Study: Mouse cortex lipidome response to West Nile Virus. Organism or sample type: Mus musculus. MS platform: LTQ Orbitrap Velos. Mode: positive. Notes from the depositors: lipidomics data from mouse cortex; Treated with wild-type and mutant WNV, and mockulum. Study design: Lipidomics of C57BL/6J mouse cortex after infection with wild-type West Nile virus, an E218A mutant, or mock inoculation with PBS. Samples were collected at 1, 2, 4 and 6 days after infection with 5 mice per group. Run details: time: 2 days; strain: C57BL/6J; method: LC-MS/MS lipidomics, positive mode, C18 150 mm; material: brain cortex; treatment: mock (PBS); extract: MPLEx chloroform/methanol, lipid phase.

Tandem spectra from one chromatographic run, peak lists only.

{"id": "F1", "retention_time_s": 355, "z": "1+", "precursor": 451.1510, "mz": [442.326,434.521,433.263,432.424,419.228,415.413,395.099,394.005,393.161,391.115,388.316,366.070,276.266,224.111], "intensity": [5.9,10.7,100.0,8.2,17.2,9.0,28.6,11.5,22.1,5.8,31.2,8.4,7.3,12.8]}

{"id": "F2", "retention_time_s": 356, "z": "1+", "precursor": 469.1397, "mz": [452.072,451.257,450.374,443.916,423.461,407.385,405.248,334.335,328.932,289.211,277.057,245.989,220.995,168.055], "intensity": [4.8,17.6,3.5,2.3,4.9,2.1,5.1,2.4,2.4,3.6,4.2,100.0,2.2,9.9]}

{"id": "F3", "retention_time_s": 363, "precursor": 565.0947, "mz": [505.075,469.098,394.006,342.020,341.027,340.024,206.073], "intensity": [39.1,2.0,4.8,100.0,3.5,46.3,2.1]}

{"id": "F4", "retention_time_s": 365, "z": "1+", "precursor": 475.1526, "mz": [458.134,457.386,456.718,443.185,439.446,430.271,425.328,387.277,321.144,303.242,252.166,250.173,249.121,224.116], "intensity": [59.6,100.0,61.1,27.2,29.7,25.5,27.7,31.4,31.9,22.7,50.7,22.7,54.6,32.2]}

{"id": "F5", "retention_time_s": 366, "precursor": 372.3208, "mz": [356.124,355.147,354.275,334.219,327.256,309.201,296.260,295.232,277.264,260.144,259.223,221.049,147.047,128.987], "intensity": [70.4,53.3,100.0,18.3,79.0,36.9,50.0,25.4,16.6,61.9,21.3,12.5,17.7,20.9]}

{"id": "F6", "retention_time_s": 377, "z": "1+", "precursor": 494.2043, "mz": [393.085,370.417,345.738,337.023,309.825,308.019,266.776,261.086,224.989,210.008,208.196,186.945,167.075,152.979], "intensity": [100.0,6.7,7.3,28.1,6.8,6.5,6.6,7.0,38.5,7.2,5.8,6.7,6.0,7.1]}

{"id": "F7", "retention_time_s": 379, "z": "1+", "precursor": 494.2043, "mz": [477.290,476.321,466.401,465.270,462.343,461.689,459.141,450.252,449.149,436.333,431.338,395.260,359.207,238.085], "intensity": [16.4,27.6,6.0,3.4,6.6,7.9,4.4,4.3,100.0,4.1,8.6,8.3,4.9,67.6]}

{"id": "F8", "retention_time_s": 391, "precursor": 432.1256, "mz": [415.269,414.229,388.241,296.258,279.231,265.109,249.115,247.099,221.110,210.949,209.956,208.952,137.045,98.984], "intensity": [62.5,9.0,7.7,11.4,12.2,6.4,5.2,5.5,7.6,6.6,6.4,11.2,100.0,48.6]}

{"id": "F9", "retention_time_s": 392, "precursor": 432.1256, "mz": [415.348,414.312,388.315,343.985,322.954,321.821,320.891,320.056,318.953,296.265,279.272,249.041,238.059,210.881], "intensity": [100.0,52.4,6.6,8.0,24.7,30.5,46.4,15.9,8.0,75.2,11.0,5.6,51.9,7.0]}

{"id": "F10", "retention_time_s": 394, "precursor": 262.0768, "mz": [245.180,244.224,243.187,234.298,231.103,178.015,174.213,163.155,161.114], "intensity": [13.9,12.0,13.1,5.8,3.0,100.0,2.2,2.8,3.1]}

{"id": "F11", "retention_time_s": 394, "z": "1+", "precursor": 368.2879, "mz": [347.175,327.077,316.236,261.067,237.850,236.891,213.011,197.219,194.115,180.100,173.872,165.829,129.927,128.953], "intensity": [34.6,72.2,57.3,43.2,27.1,27.0,25.8,28.6,100.0,35.9,27.8,26.0,25.3,48.6]}

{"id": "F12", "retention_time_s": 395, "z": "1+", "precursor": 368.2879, "mz": [351.319,350.236,333.289,323.986,322.946,316.275,311.267,310.246,292.256,282.892,268.198,254.163,224.963,224.107], "intensity": [78.3,100.0,18.6,10.0,7.7,14.6,10.0,23.6,17.4,11.5,17.3,13.8,9.1,18.4]}

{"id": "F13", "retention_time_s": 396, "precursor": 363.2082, "mz": [346.233,345.143,335.203,332.331,328.123,327.268,316.241,265.126,250.035,249.117,247.033,223.096,148.998,99.078], "intensity": [10.5,21.5,8.3,7.5,2.4,2.9,19.9,22.4,3.2,2.9,100.0,2.4,16.1,32.7]}

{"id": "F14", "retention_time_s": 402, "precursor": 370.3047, "mz": [335.125,334.234,328.080,306.855,245.798,238.096,222.008,202.036,167.069,146.132,134.028,128.954,113.887,105.015], "intensity": [3.5,100.0,19.0,3.7,3.4,5.4,3.7,3.1,3.6,3.3,3.6,4.1,3.5,3.4]}

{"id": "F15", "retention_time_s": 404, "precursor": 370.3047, "mz": [353.223,352.248,335.202,334.275,328.065,326.129,325.134,312.216,307.166,294.217,268.011,211.110,175.224,141.009], "intensity": [15.1,41.4,9.9,100.0,23.1,7.3,33.6,26.4,8.5,14.4,4.4,7.6,4.8,5.1]}

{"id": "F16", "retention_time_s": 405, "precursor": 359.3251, "mz": [342.161,341.185,331.044,324.107,312.272,311.227,296.289,294.244,293.221,278.237,211.040,210.076,185.152,168.140], "intensity": [87.5,100.0,25.3,11.3,22.6,26.1,83.4,53.3,25.9,30.4,20.1,93.1,89.1,13.0]}

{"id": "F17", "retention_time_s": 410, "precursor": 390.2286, "mz": [373.188,372.241,358.218,332.252,327.206,307.118,273.141,260.197,211.059,206.061,187.158,185.169,168.052,139.969], "intensity": [100.0,14.0,2.9,4.4,3.8,58.2,2.8,5.5,3.3,7.0,6.9,5.6,4.6,3.0]}

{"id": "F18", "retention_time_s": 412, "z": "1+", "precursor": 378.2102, "mz": [361.189,360.219,346.327,295.110,294.115,293.212,249.102,237.220,208.024,173.116,171.102,169.994,154.166], "intensity": [100.0,28.9,2.4,95.5,20.8,6.6,2.5,3.9,10.6,7.7,6.6,2.2,3.6]}

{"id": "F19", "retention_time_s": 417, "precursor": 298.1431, "mz": [281.214,280.248,266.125,263.239,253.164,245.162,244.072,242.186,239.233,235.246,226.251,211.176,210.210,181.013], "intensity": [83.8,100.0,7.1,30.8,41.4,12.3,2.5,3.6,7.4,4.7,8.1,4.9,3.0,2.8]}

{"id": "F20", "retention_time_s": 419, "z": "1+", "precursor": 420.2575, "mz": [411.773,403.189,402.248,385.453,384.019,375.167,357.246,343.083,294.190,276.096,275.321,249.051,215.042,127.084], "intensity": [3.5,9.0,14.0,2.8,2.3,100.0,6.1,15.4,2.5,3.7,2.5,3.6,69.0,3.6]}

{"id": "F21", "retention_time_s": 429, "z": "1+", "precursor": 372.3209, "mz": [356.109,355.225,354.246,336.117,334.174,327.021,314.263,309.192,296.241,260.115,259.189,242.135,148.029,129.030], "intensity": [43.0,27.5,33.4,12.3,29.5,100.0,7.8,54.6,8.1,34.4,27.6,12.3,8.2,7.6]}

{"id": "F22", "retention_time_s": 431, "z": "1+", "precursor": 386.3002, "mz": [369.155,368.346,350.359,341.101,327.908,326.176,323.230,313.198,305.113,295.359,294.251,276.175,275.163,249.033], "intensity": [20.8,53.0,8.4,84.0,6.2,7.1,55.5,5.4,6.4,6.2,37.9,100.0,16.5,12.8]}

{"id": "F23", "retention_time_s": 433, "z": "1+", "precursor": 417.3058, "mz": [388.213,374.196,250.187,250.117,249.113,247.098,233.083,227.171,221.110,206.070,204.055,183.973,166.041], "intensity": [16.4,21.6,8.8,20.4,27.3,29.8,100.0,9.1,57.4,17.5,12.3,11.8,20.5]}

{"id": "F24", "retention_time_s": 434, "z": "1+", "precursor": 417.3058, "mz": [417.303,400.313,399.304,381.101,374.166,372.379,360.069,359.188,335.777,250.124,249.172,247.244,233.156,221.141], "intensity": [100.0,27.4,80.9,10.9,7.9,30.9,8.0,18.0,9.4,42.1,16.4,12.9,23.9,10.7]}

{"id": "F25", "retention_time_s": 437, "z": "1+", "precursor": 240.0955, "mz": [223.203,222.087,221.072,209.055,208.209,181.088,154.060], "intensity": [2.7,100.0,15.5,33.5,4.2,3.8,2.1]}

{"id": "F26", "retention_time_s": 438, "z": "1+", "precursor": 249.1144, "mz": [249.117,232.112,231.081,221.231,220.104,217.217,208.098,207.122,206.107,203.128,189.230,177.086,165.064,163.208], "intensity": [89.4,12.6,100.0,28.1,63.3,12.1,19.0,19.6,25.7,16.2,21.1,11.1,9.6,10.9]}

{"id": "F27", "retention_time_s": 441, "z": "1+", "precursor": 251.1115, "mz": [251.112,241.987,223.093,222.085,221.092,210.085,208.069,184.111,154.023,98.984,96.081], "intensity": [100.0,1.2,0.6,13.1,1.2,1.7,2.8,0.6,1.8,0.7,1.0]}

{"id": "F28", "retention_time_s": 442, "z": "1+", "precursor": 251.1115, "mz": [251.111,234.271,233.255,222.161,209.240,205.237,195.177,193.153,191.195,175.048,163.197,139.069,123.123,117.097], "intensity": [29.0,6.8,100.0,6.6,9.0,8.4,7.2,10.2,9.3,98.1,10.6,16.3,7.6,6.6]}

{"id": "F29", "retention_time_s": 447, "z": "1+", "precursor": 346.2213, "mz": [329.221,328.229,327.194,319.109,310.273,301.098,292.231,265.251,229.206,200.078,172.112,169.051,112.964], "intensity": [9.6,39.2,6.6,2.2,7.2,100.0,9.0,2.5,3.3,10.5,2.3,2.5,91.5]}

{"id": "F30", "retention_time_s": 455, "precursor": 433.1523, "mz": [415.229,377.096,335.229,322.883,320.921,318.970,279.147,245.081,227.003,223.058,215.111,212.888,210.984,208.972], "intensity": [16.8,75.8,7.8,60.9,100.0,7.7,20.8,9.7,2.5,8.2,8.2,2.4,7.7,4.8]}

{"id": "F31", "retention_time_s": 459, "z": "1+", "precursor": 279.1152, "mz": [270.755,263.254,262.062,252.031,245.271,234.162,175.047,165.020,161.112,155.937,149.135,147.953,137.155,117.102], "intensity": [4.4,100.0,12.4,3.6,22.1,5.0,5.8,14.5,5.9,5.1,5.6,3.6,5.3,4.2]}

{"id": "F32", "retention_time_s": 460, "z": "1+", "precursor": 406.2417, "mz": [389.162,388.222,374.272,362.184,361.271,343.937,343.219,323.101,322.237,321.102,276.136,265.066,219.106,187.060], "intensity": [36.2,29.2,2.9,3.4,84.2,3.0,100.0,22.6,5.2,4.4,26.1,4.6,4.1,6.5]}

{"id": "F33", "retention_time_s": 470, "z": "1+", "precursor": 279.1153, "mz": [262.215,261.123,260.231,244.265,243.153,208.063,205.029,196.157,191.184,165.124,163.171,149.104,147.980,136.942], "intensity": [66.2,100.0,4.7,7.8,36.3,8.6,23.9,4.1,4.3,4.7,6.2,7.6,12.5,5.4]}

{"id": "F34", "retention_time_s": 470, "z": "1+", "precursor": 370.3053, "mz": [347.863,334.234,332.218,328.081,275.715,220.131,128.952,125.931], "intensity": [3.7,100.0,5.2,18.6,3.3,3.3,8.7,3.9]}

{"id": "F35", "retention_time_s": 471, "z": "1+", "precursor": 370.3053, "mz": [353.223,352.322,338.296,334.236,328.202,327.073,325.210,313.317,312.131,307.267,294.248,291.290,240.146,227.251], "intensity": [9.5,28.3,5.5,100.0,3.2,4.1,40.3,3.9,20.8,10.9,7.0,2.8,3.1,3.1]}

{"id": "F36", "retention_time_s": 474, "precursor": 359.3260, "mz": [342.222,341.238,314.237,312.152,296.172,294.172,278.227,276.085,211.091,210.063,193.239,185.163], "intensity": [15.3,19.8,100.0,3.6,40.3,5.7,12.5,2.0,6.6,36.0,2.0,6.6]}

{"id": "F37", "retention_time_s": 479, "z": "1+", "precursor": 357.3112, "mz": [340.102,339.158,312.214,294.199,276.250,245.184,227.156,212.151,196.159,185.179,172.069,132.912,115.020,113.138], "intensity": [2.9,13.1,100.0,35.8,8.3,19.2,3.2,15.2,4.0,2.8,34.4,4.0,6.1,3.3]}

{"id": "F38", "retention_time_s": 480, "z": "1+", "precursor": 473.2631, "mz": [473.267,401.387,361.152,360.146,279.950,279.712,260.195,235.080,233.083,222.114,221.110,139.009,128.953,119.085], "intensity": [100.0,7.3,58.7,27.7,6.5,7.3,9.5,16.1,14.4,21.1,28.6,7.6,12.9,10.2]}

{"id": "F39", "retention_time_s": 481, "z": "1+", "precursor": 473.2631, "mz": [456.289,455.271,454.384,438.294,428.450,427.322,417.441,415.085,410.291,396.164,390.841,387.953,347.250,223.167], "intensity": [24.9,100.0,16.4,7.7,9.4,14.0,12.5,10.6,9.0,6.3,7.0,6.5,7.0,8.3]}

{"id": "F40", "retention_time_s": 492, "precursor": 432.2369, "mz": [377.091,321.029,320.919,279.115,244.997,235.080,218.129,217.126,216.123,210.950,208.952,147.117,123.117,98.984], "intensity": [9.6,2.7,4.0,3.3,6.6,2.8,5.1,2.8,4.3,20.4,16.5,4.0,2.5,100.0]}

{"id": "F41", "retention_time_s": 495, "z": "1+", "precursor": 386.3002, "mz": [369.296,368.258,354.285,350.284,344.383,341.182,328.276,326.028,323.210,305.195,294.306,292.268,276.344,155.068], "intensity": [8.2,39.2,5.6,9.4,4.5,46.0,24.9,5.2,100.0,5.7,4.9,4.5,14.5,4.7]}

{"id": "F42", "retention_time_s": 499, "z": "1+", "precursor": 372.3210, "mz": [356.110,355.222,354.171,336.281,334.334,327.116,309.255,290.167,260.185,259.135,242.127,241.055,147.091,128.958], "intensity": [77.1,33.1,51.2,12.4,45.0,100.0,17.3,11.8,53.1,33.4,20.3,13.2,19.6,23.7]}

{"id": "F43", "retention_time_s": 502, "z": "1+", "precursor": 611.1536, "mz": [593.151,566.856,555.091,499.052,426.458,372.205,371.036,356.029,355.104,281.104], "intensity": [5.1,2.4,100.0,2.6,3.1,3.0,2.0,41.0,23.8,2.6]}

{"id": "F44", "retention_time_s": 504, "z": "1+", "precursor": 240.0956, "mz": [223.000,222.094,221.036,208.967,205.066,195.011,181.126,154.033], "intensity": [2.0,100.0,12.6,34.2,2.0,3.2,4.7,2.6]}

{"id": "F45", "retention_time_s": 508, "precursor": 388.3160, "mz": [364.382,352.245,332.133,331.129,279.232,261.221,254.861,220.088,204.057,175.015,163.075,155.953,128.953,123.117], "intensity": [6.7,24.3,100.0,31.0,15.3,20.3,7.8,17.5,8.5,20.7,20.0,7.2,13.0,8.7]}

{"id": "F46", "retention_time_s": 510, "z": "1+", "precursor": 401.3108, "mz": [384.213,383.334,365.297,356.275,355.331,301.196,271.192,267.987,247.153,236.099,229.083,220.090,195.054,175.078], "intensity": [11.9,100.0,35.2,13.9,13.3,13.5,9.1,31.9,10.1,59.0,8.8,8.0,39.8,10.0]}

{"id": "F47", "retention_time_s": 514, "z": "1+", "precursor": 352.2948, "mz": [334.175,320.048,282.160,270.240,244.232,222.107,194.115,187.075,178.133,156.890,138.164,128.953,121.088,106.881], "intensity": [100.0,17.7,60.6,37.8,20.5,21.7,31.8,17.1,16.7,18.2,16.3,72.0,20.0,23.3]}

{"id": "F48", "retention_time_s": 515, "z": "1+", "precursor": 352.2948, "mz": [335.404,334.354,317.266,316.381,307.234,306.254,294.255,292.152,289.169,275.151,238.155,236.092,194.193,121.099], "intensity": [22.4,100.0,12.0,10.6,33.3,13.9,16.0,9.5,17.4,27.0,34.0,8.8,12.2,8.2]}

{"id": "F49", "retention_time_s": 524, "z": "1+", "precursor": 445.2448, "mz": [436.816,429.125,428.258,427.236,413.285,400.399,387.422,369.105,341.140,337.344,330.079,325.279,316.297,307.210], "intensity": [22.2,94.2,13.5,100.0,65.9,24.5,13.4,15.2,11.4,11.4,13.5,10.9,15.8,12.1]}

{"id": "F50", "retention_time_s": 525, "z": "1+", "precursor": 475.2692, "mz": [458.159,457.234,441.402,440.177,439.206,431.313,430.443,428.359,415.444,401.168,377.266,372.801,303.196,209.100], "intensity": [34.1,100.0,8.0,11.7,7.7,11.7,25.2,8.9,9.2,13.4,8.1,7.6,14.2,10.3]}

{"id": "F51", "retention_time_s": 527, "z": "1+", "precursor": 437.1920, "mz": [437.193,435.393,373.289,344.809,267.929,238.234,212.946,210.949,208.951,188.013,144.851,128.953,106.938,98.984], "intensity": [100.0,2.3,2.4,2.3,2.6,2.4,4.8,9.7,2.8,3.3,2.5,5.3,2.3,61.7]}

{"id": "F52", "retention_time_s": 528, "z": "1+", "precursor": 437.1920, "mz": [420.443,419.296,405.294,392.316,381.287,379.272,377.276,365.119,326.968,324.934,322.882,317.166,211.019,195.215], "intensity": [10.5,85.1,23.3,36.6,10.4,10.1,13.6,9.2,12.6,100.0,75.0,8.2,13.0,7.5]}

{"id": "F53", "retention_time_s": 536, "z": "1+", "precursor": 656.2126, "mz": [638.311,611.297,600.517,598.667,596.239,571.074,569.305,494.354,437.031,429.089,360.232,243.226,218.118,171.117], "intensity": [70.3,100.0,34.6,39.3,22.2,23.1,29.3,26.5,27.3,23.7,30.5,19.4,31.7,22.5]}

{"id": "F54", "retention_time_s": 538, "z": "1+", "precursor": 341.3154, "mz": [324.103,323.252,305.091,296.126,285.322,281.050,278.194,267.257,258.045,233.170,211.095,206.039,137.847,123.029], "intensity": [45.8,100.0,9.6,10.5,24.1,9.4,13.9,23.1,59.7,13.3,8.9,13.1,12.5,11.8]}

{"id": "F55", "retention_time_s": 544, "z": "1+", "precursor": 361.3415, "mz": [344.197,343.299,329.271,316.887,316.260,315.330,302.000,301.121,279.286,278.133,237.146,223.195,207.196,206.059], "intensity": [6.1,18.0,18.9,8.8,100.0,15.3,4.3,8.0,4.4,7.5,11.7,5.9,3.8,4.4]}

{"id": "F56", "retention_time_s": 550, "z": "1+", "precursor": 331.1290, "mz": [314.194,313.291,301.244,286.015,283.173,275.057,271.044,254.986,252.999,231.133,227.157,181.057,174.989,101.063], "intensity": [2.3,16.0,2.9,12.1,2.6,100.0,5.7,3.0,16.5,42.7,11.0,9.8,62.5,2.6]}

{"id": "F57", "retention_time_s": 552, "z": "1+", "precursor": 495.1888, "mz": [477.496,459.560,439.155,385.211,369.161,313.107], "intensity": [2.2,2.3,100.0,5.2,19.4,2.5]}

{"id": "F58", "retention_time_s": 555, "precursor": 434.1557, "mz": [398.383,389.195,388.284,378.097,377.159,336.260,322.944,322.020,321.019,280.106,279.084,245.015,223.001,216.059], "intensity": [11.1,51.0,10.3,100.0,33.6,9.7,9.2,29.9,23.4,32.7,13.0,16.4,7.6,13.6]}

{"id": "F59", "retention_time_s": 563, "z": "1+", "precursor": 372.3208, "mz": [356.071,355.195,354.219,336.260,328.963,327.157,314.163,309.295,260.158,259.179,242.155,146.978,129.985,129.044], "intensity": [63.5,24.4,17.4,7.6,7.1,100.0,8.1,26.7,60.8,18.7,16.2,13.6,6.0,9.5]}

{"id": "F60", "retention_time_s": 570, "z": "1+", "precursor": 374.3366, "mz": [374.341,357.178,336.251,291.132,282.278,264.710,255.231,206.073,128.953,128.886], "intensity": [100.0,31.0,10.6,19.4,7.4,7.0,24.5,13.7,26.2,6.5]}

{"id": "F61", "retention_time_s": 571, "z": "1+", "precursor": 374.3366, "mz": [372.072,357.408,356.401,342.218,336.341,330.026,329.099,316.389,306.198,232.962,218.042,193.193,125.070,119.098], "intensity": [14.5,44.0,100.0,18.0,15.3,21.3,20.3,26.4,29.9,11.7,14.6,24.0,24.1,13.5]}

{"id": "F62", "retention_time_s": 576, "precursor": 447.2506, "mz": [431.155,430.341,429.303,413.436,412.356,402.340,394.452,391.149,386.739,362.213,349.340,307.119,289.193,141.099], "intensity": [13.3,100.0,21.6,8.7,8.4,2.6,2.9,3.7,3.8,3.5,6.3,12.2,27.5,17.0]}

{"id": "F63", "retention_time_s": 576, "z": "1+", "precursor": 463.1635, "mz": [413.073,407.143,407.097,384.718,355.307,351.038,346.742,332.141,306.771,275.008,233.085,195.097,147.889,128.953], "intensity": [7.1,22.7,100.0,7.3,8.0,40.5,7.9,7.5,8.2,43.9,8.3,7.8,6.8,24.3]}

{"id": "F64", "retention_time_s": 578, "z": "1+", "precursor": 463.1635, "mz": [454.898,446.282,445.327,444.362,431.431,428.460,419.170,407.106,406.284,405.079,403.271,375.321,353.402,333.353], "intensity": [8.1,40.3,26.7,9.9,4.4,3.6,4.1,100.0,4.1,4.2,3.8,3.4,3.5,4.8]}

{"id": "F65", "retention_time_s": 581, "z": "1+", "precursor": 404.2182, "mz": [386.143,349.058,332.868,331.122,251.212,243.728,220.088,186.104,168.137,128.952,113.938], "intensity": [54.2,17.8,9.5,7.7,57.4,7.5,100.0,6.9,9.9,12.0,7.6]}

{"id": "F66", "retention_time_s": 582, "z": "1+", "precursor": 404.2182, "mz": [387.319,386.220,385.044,369.217,360.135,359.142,343.865,341.304,340.059,319.265,299.128,222.094,213.140,156.961], "intensity": [100.0,87.8,10.8,16.1,19.4,54.4,10.8,99.1,13.5,13.0,18.1,11.9,13.3,15.5]}

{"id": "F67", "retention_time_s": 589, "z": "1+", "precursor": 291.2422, "mz": [275.206,274.123,273.191,263.067,245.038,231.166,229.199,221.103,217.134,208.103,206.041,170.087,162.992,158.983], "intensity": [7.5,100.0,46.4,8.1,4.2,11.2,4.7,10.1,18.7,25.1,17.1,5.5,5.9,10.3]}

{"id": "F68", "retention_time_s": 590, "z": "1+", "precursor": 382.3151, "mz": [365.300,364.289,347.378,346.169,338.057,337.129,323.232,319.313,284.143,175.151,103.047], "intensity": [8.7,24.0,4.0,3.0,2.3,22.2,3.1,3.4,2.1,53.6,100.0]}

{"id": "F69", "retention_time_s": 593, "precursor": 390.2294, "mz": [373.233,372.348,359.239,358.205,345.211,330.076,327.212,293.204,279.230,260.250,249.152,237.164,220.147,184.136], "intensity": [31.6,42.4,9.8,15.8,66.2,9.9,16.7,16.5,9.5,8.9,100.0,48.4,46.8,13.0]}

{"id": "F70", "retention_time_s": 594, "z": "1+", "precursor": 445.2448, "mz": [429.155,428.113,427.231,410.283,401.097,400.268,399.453,389.172,385.247,360.180,341.066,325.305,275.192,129.019], "intensity": [100.0,9.5,31.1,6.6,4.2,3.4,8.0,2.9,4.8,24.5,4.1,7.4,6.6,3.5]}

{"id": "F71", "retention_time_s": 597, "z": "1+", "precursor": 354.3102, "mz": [337.311,336.305,309.366,175.073,119.130,103.044], "intensity": [42.6,8.0,2.7,78.9,2.2,100.0]}

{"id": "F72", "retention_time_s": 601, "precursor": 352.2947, "mz": [321.319,295.273,282.159,270.243,263.065,255.050,166.085,165.031,156.011,152.068,129.058,128.953,116.052,109.102], "intensity": [35.1,61.6,99.3,90.7,34.8,34.8,67.3,100.0,35.1,64.4,36.4,93.7,45.9,41.6]}

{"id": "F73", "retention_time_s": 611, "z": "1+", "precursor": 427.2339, "mz": [410.335,409.311,287.201,269.150,141.037,128.999,111.141], "intensity": [2.1,7.4,25.2,100.0,3.1,12.6,5.7]}

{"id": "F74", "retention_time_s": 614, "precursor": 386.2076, "mz": [369.248,368.303,341.254,323.263,293.270,199.190,185.089], "intensity": [20.7,10.8,100.0,2.7,4.7,2.5,9.8]}

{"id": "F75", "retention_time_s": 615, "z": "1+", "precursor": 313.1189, "mz": [296.115,295.210,282.955,278.263,268.259,256.986,253.202,239.023,205.074,183.139,175.051,149.038,128.923,83.038], "intensity": [54.0,73.8,7.3,5.6,14.3,100.0,13.0,16.2,79.6,12.1,17.6,8.7,7.1,37.0]}

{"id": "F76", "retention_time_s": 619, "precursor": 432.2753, "mz": [416.167,415.265,414.284,387.212,349.167,322.976,321.913,320.960,229.164,227.226,222.987,210.099,206.042,170.062], "intensity": [2.5,100.0,3.0,4.5,40.4,2.4,3.6,6.8,5.9,5.7,2.5,7.4,8.5,2.9]}

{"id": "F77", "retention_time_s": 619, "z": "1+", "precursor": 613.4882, "mz": [595.465,577.455,527.212,509.200,358.069,357.065,356.069,336.236,318.226,300.218,274.908,128.953,126.110,124.937], "intensity": [9.7,41.4,100.0,14.0,10.7,16.0,12.0,10.9,74.9,19.4,9.0,11.2,7.5,7.3]}

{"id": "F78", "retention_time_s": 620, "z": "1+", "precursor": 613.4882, "mz": [596.329,595.461,580.216,577.528,568.343,528.316,527.336,515.335,509.210,358.102,357.040,356.108,318.326,201.075], "intensity": [19.5,100.0,7.7,73.5,10.0,7.4,77.1,7.5,9.3,40.0,43.8,33.3,9.4,8.9]}

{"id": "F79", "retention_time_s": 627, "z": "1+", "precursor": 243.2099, "mz": [215.269,201.113,187.225,175.136,173.105,161.170,159.151,149.060,147.086,145.088,135.083,133.058,131.054,121.105], "intensity": [35.9,39.8,83.4,15.9,100.0,41.5,46.8,14.4,32.0,37.6,25.0,12.9,35.1,17.5]}

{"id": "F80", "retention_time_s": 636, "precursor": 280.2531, "mz": [263.204,262.214,245.209,244.280,243.241,235.233,197.075,179.182,178.174,165.117,156.087,149.132,128.121], "intensity": [100.0,12.0,32.3,3.0,2.9,2.1,2.5,3.5,2.2,2.3,2.2,2.2,2.1]}

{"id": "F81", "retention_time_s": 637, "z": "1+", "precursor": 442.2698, "mz": [425.399,424.212,407.342,400.140,397.391,396.292,383.295,382.183,380.405,357.207,340.322,283.281,270.168,251.187], "intensity": [100.0,70.5,17.5,25.2,80.2,31.5,18.3,20.3,19.7,14.7,39.0,15.3,18.0,16.7]}

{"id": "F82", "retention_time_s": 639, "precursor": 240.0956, "mz": [223.183,222.095,209.102,205.197,194.988,165.189], "intensity": [11.7,100.0,25.6,13.3,3.5,17.6]}

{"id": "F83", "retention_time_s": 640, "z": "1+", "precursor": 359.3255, "mz": [342.255,341.283,327.198,314.210,313.209,303.166,296.244,278.343,263.263,259.937,233.060], "intensity": [6.7,29.6,6.9,100.0,3.7,2.7,18.7,3.4,2.4,2.1,8.7]}

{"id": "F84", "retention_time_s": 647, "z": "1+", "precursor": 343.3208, "mz": [343.316,327.013,326.246,325.257,298.064,295.281,280.243,278.191,255.253,248.238,243.154,150.078,149.103,119.000], "intensity": [75.7,12.6,46.9,100.0,23.8,20.8,100.0,6.9,14.9,8.0,33.0,15.0,5.9,10.6]}

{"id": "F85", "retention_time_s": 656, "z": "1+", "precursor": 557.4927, "mz": [557.494,540.466,523.441,385.273,325.271,311.234,186.151,182.943,128.953,97.937], "intensity": [100.0,28.7,27.1,10.3,4.2,6.2,3.7,4.3,6.7,4.8]}

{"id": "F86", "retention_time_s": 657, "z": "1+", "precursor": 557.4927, "mz": [548.695,541.434,540.420,539.446,523.525,522.614,521.737,499.454,495.343,494.349,385.363,318.379,311.275,279.264], "intensity": [15.0,7.6,100.0,80.4,15.2,22.9,9.3,17.8,7.4,9.9,44.8,7.3,8.1,10.1]}

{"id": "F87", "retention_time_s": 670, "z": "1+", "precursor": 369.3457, "mz": [369.345,328.081,327.077,313.121,261.067,227.047,189.032,166.078,149.045,143.173,95.086], "intensity": [12.4,10.8,100.0,4.1,6.1,14.6,3.1,9.3,3.9,3.1,7.1]}

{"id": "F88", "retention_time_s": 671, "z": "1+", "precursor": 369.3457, "mz": [352.376,351.235,333.375,328.197,327.173,324.329,323.230,313.121,296.311,281.232,277.227,243.228,227.079,175.201], "intensity": [24.5,47.8,22.6,16.4,100.0,59.1,12.7,98.2,12.4,18.3,8.1,10.7,29.1,7.7]}

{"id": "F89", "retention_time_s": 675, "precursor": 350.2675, "mz": [350.264,333.277,332.279,300.957,279.231,278.245,278.045,268.898,261.220,247.928,243.210,233.223,206.994,116.053], "intensity": [100.0,3.4,6.2,3.8,9.7,4.4,4.3,3.2,10.2,3.3,3.3,3.3,3.4,5.9]}

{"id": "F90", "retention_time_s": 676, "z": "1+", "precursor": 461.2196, "mz": [461.221,405.158,353.187,297.124,241.062,165.031,128.953,109.041], "intensity": [100.0,22.8,58.2,6.2,3.5,13.6,1.3,1.8]}

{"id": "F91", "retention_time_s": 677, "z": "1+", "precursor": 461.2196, "mz": [444.514,443.215,429.285,416.330,405.097,398.209,378.130,354.073,353.199,349.142,297.110,241.215,164.946], "intensity": [3.4,12.7,2.3,4.8,96.7,2.1,2.4,4.6,100.0,4.7,3.8,2.4,2.5]}
